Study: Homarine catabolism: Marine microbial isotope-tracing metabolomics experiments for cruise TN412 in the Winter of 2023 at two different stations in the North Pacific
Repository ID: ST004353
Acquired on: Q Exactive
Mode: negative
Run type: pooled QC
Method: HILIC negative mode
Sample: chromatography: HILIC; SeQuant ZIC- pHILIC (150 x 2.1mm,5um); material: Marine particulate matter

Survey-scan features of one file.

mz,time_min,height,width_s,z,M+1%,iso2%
112.039,3.89,6.2e4,23,-,-,-
149.082,3.89,6.2e4,21,-,-,-
147.030,3.89,5.7e4,25,-,-,-
176.082,3.89,5.7e4,31,-,-,-
99.055,3.89,5.2e4,20,-,-,-
93.019,3.89,5.2e4,6,-,-,-
154.061,3.89,4.6e4,12,-,-,-
147.056,3.89,4.6e4,19,-,-,-
125.035,3.91,1.5e5,6,-,-,-
135.055,3.91,1.3e5,39,-,-,-
160.062,3.91,1.2e5,6,-,-,-
134.046,3.91,7.7e4,21,-,-,-
76.003,3.91,5.7e4,12,-,-,-
159.030,3.91,4.8e4,16,-,-,-
249.977,3.92,3.8e5,438,-,-,-
250.921,3.92,6.1e4,26,-,-,-
243.100,3.92,5.3e4,23,-,-,-
172.070,3.92,4.4e4,18,-,-,-
473.283,3.92,4.3e4,13,-,-,-
145.983,3.94,1.4e5,147,-,-,-
136.990,3.95,5.7e4,14,-,-,-
176.094,3.95,4.6e4,6,-,-,-
115.075,3.97,1.6e5,109,-,-,-
61.004,3.97,5.9e4,22,-,-,-
171.138,3.97,5.3e4,30,-,-,-
401.871,3.97,4.3e4,17,-,-,-
654.785,4.00,4.5e4,6,-,-,-
189.942,4.00,4.5e4,18,-,-,-
115.039,4.00,4.4e4,9,-,-,-
199.074,4.01,6.7e4,23,-,-,-
130.040,4.03,4.3e5,20,-,-,-
685.775,4.04,4.7e4,24,-,-,-
170.996,4.06,6.0e4,16,-,-,-
93.045,4.08,1.3e5,30,-,-,-
201.089,4.08,5.3e4,10,-,-,-
96.056,4.09,2.8e5,38,-,-,-
137.035,4.09,2.3e5,32,-,-,-
175.062,4.09,2.1e5,20,-,-,-
133.040,4.09,1.2e5,14,-,-,-
119.035,4.09,4.3e4,5,-,-,-
169.051,4.11,6.9e4,7,-,-,-
237.089,4.11,6.4e4,14,-,-,-
239.105,4.11,6.2e4,37,-,-,-
175.098,4.11,5.6e4,5,-,-,-
211.912,4.11,5.5e4,28,-,-,-
151.051,4.11,4.8e4,16,-,-,-
180.077,4.11,4.8e4,16,-,-,-
131.044,4.11,4.5e4,5,-,-,-
242.105,4.11,4.3e4,14,-,-,-
215.094,4.11,4.3e4,15,-,-,-
61.017,4.12,3.7e5,10,-,-,-
80.916,4.12,4.6e4,46,-,-,-
579.812,4.12,4.6e4,19,-,-,-
65.997,4.14,3.5e5,19,-,-,-
111.019,4.14,1.5e5,38,-,-,-
213.089,4.14,1.1e5,16,-,-,-
107.037,4.14,1.1e5,39,-,-,-
79.029,4.14,8.7e4,31,-,-,-
125.071,4.14,7.0e4,8,-,-,-
134.059,4.14,6.8e4,25,-,-,-
138.030,4.14,6.2e4,41,-,-,-
150.030,4.14,5.9e4,33,-,-,-
119.048,4.14,5.7e4,32,-,-,-
87.008,4.14,5.6e4,28,-,-,-
94.004,4.14,5.6e4,27,-,-,-
96.044,4.14,5.1e4,32,-,-,-
149.071,4.14,4.3e4,10,-,-,-
82.029,4.15,4.5e5,28,-,-,-
123.055,4.15,4.4e5,38,-,-,-
163.062,4.15,4.4e5,38,-,-,-
110.035,4.15,4.3e5,37,-,-,-
134.035,4.15,4.1e5,31,-,-,-
150.066,4.15,3.9e5,39,-,-,-
111.055,4.15,3.8e5,41,-,-,-
138.066,4.15,3.0e5,19,-,-,-
107.024,4.15,2.7e5,38,-,-,-
162.067,4.15,2.5e5,39,-,-,-
108.056,4.15,2.3e5,19,-,-,-
134.071,4.15,2.1e5,12,-,-,-
76.987,4.15,1.5e5,8,-,-,-
114.019,4.15,1.2e5,24,-,-,-
165.078,4.15,1.2e5,31,-,-,-
174.078,4.15,1.2e5,20,-,-,-
98.035,4.15,1.1e5,9,-,-,-
148.062,4.15,9.5e4,27,-,-,-
120.019,4.15,9.0e4,12,-,-,-
122.071,4.15,8.9e4,26,-,-,-
137.046,4.15,8.7e4,6,-,-,-
117.020,4.15,7.8e4,6,-,-,-
147.030,4.15,6.6e4,22,-,-,-
184.007,4.15,4.9e4,21,-,-,-
115.050,4.15,4.5e4,6,-,-,-
239.140,4.17,5.0e4,96,-,-,-
312.914,4.17,4.3e4,28,-,-,-
61.001,4.20,3.1e5,11,-,-,-
146.024,4.20,4.5e4,6,-,-,-
160.051,4.21,1.5e5,11,-,-,-
72.008,4.21,8.4e4,20,-,-,-
61.027,4.21,7.2e4,30,-,-,-
159.067,4.23,3.7e5,11,-,-,-
186.078,4.23,3.1e5,11,-,-,-
149.046,4.23,2.1e5,37,-,-,-
161.083,4.23,1.6e5,12,-,-,-
198.078,4.23,1.5e5,11,-,-,-
184.062,4.23,1.2e5,17,-,-,-
190.073,4.23,1.2e5,12,-,-,-
200.094,4.23,1.1e5,18,-,-,-
225.089,4.23,1.1e5,20,-,-,-
156.056,4.23,1.0e5,10,-,-,-
119.024,4.23,1.0e5,23,-,-,-
210.078,4.23,1.0e5,10,-,-,-
183.067,4.23,1.0e5,20,-,-,-
110.043,4.23,9.9e4,19,-,-,-
204.089,4.23,9.1e4,10,-,-,-
100.039,4.23,8.9e4,50,-,-,-
191.093,4.23,8.4e4,25,-,-,-
143.035,4.23,6.5e4,21,-,-,-
255.100,4.23,6.2e4,7,-,-,-
189.089,4.23,5.8e4,10,-,-,-
72.992,4.23,4.4e4,9,-,-,-
216.089,4.24,1.0e5,11,-,-,-
336.889,4.24,7.1e4,53,-,-,-
229.084,4.24,5.7e4,10,-,-,-
137.071,4.24,5.3e4,6,-,-,-
139.062,4.24,4.5e4,11,-,-,-
115.050,4.26,4.6e4,9,-,-,-
151.062,4.27,8.8e4,30,-,-,-
196.062,4.27,8.1e4,10,-,-,-
188.094,4.27,7.3e4,32,-,-,-
61.027,4.27,6.8e4,7,-,-,-
243.100,4.27,6.2e4,19,-,-,-
495.835,4.27,4.8e4,40,-,-,-
250.037,4.27,4.4e4,8,-,-,-
107.060,4.27,4.3e4,6,-,-,-
147.067,4.29,4.1e5,11,-,-,-
157.051,4.29,3.9e5,12,-,-,-
171.067,4.29,3.7e5,31,-,-,-
90.009,4.29,3.4e5,9,-,-,-
177.078,4.29,2.5e5,38,-,-,-
144.056,4.29,2.5e5,17,-,-,-
146.072,4.29,2.3e5,31,-,-,-
189.078,4.29,2.2e5,12,-,-,-
173.083,4.29,2.0e5,11,-,-,-
116.024,4.29,2.0e5,19,-,-,-
89.013,4.29,1.9e5,8,-,-,-
93.008,4.29,1.8e5,20,-,-,-
162.078,4.29,1.6e5,11,-,-,-
119.060,4.29,1.5e5,10,-,-,-
158.046,4.29,1.4e5,6,-,-,-
94.029,4.29,1.2e5,11,-,-,-
152.046,4.29,9.7e4,9,-,-,-
142.040,4.29,9.0e4,11,-,-,-
188.057,4.29,8.2e4,10,-,-,-
201.078,4.29,7.9e4,31,-,-,-
117.045,4.29,7.7e4,16,-,-,-
109.051,4.29,7.0e4,14,-,-,-
155.036,4.29,6.9e4,7,-,-,-
251.105,4.29,5.9e4,6,-,-,-
146.054,4.29,5.3e4,14,-,-,-
462.850,4.29,4.9e4,19,-,-,-
197.083,4.29,4.9e4,9,-,-,-
252.101,4.29,4.3e4,9,-,-,-
172.062,4.30,2.3e5,18,-,-,-
185.083,4.30,1.2e5,19,-,-,-
133.059,4.30,9.5e4,9,-,-,-
223.074,4.30,5.1e4,4,-,-,-
201.089,4.30,4.6e4,6,-,-,-
203.093,4.32,9.4e4,10,-,-,-
158.072,4.32,8.6e4,40,-,-,-
164.046,4.32,7.7e4,22,-,-,-
200.057,4.32,7.0e4,38,-,-,-
473.283,4.32,5.2e4,31,-,-,-
164.057,4.32,4.9e4,12,-,-,-
109.941,4.32,4.7e4,50,-,-,-
93.028,4.32,4.6e4,11,-,-,-
176.057,4.32,4.6e4,6,-,-,-
187.073,4.35,6.0e4,16,-,-,-
312.914,4.35,4.6e4,12,-,-,-
314.900,4.41,4.6e4,10,-,-,-
110.975,4.43,1.4e5,12,-,-,-
171.138,4.43,5.0e4,31,-,-,-
116.927,4.44,1.6e5,81,-,-,-
214.081,4.44,1.3e5,6,-,-,-
337.906,4.49,4.6e4,48,-,-,-
548.818,4.50,5.5e4,26,-,-,-
215.010,4.52,4.9e4,55,-,-,-
84.950,4.53,1.4e5,10,-,-,-
82.953,4.56,3.2e5,12,-,-,-
283.907,4.56,4.9e4,16,-,-,-
187.073,4.58,4.3e4,15,-,-,-
272.019,4.59,5.9e4,70,-,-,-
129.055,4.61,4.8e4,31,-,-,-
119.035,4.61,4.7e4,13,-,-,-
61.017,4.63,3.8e5,15,-,-,-
61.115,4.63,1.7e5,43,-,-,-
211.912,4.63,4.7e4,14,-,-,-
212.236,4.63,4.3e4,14,-,-,-
171.067,4.64,3.9e5,12,-,-,-
122.035,4.64,2.3e5,15,-,-,-
177.078,4.64,2.2e5,18,-,-,-
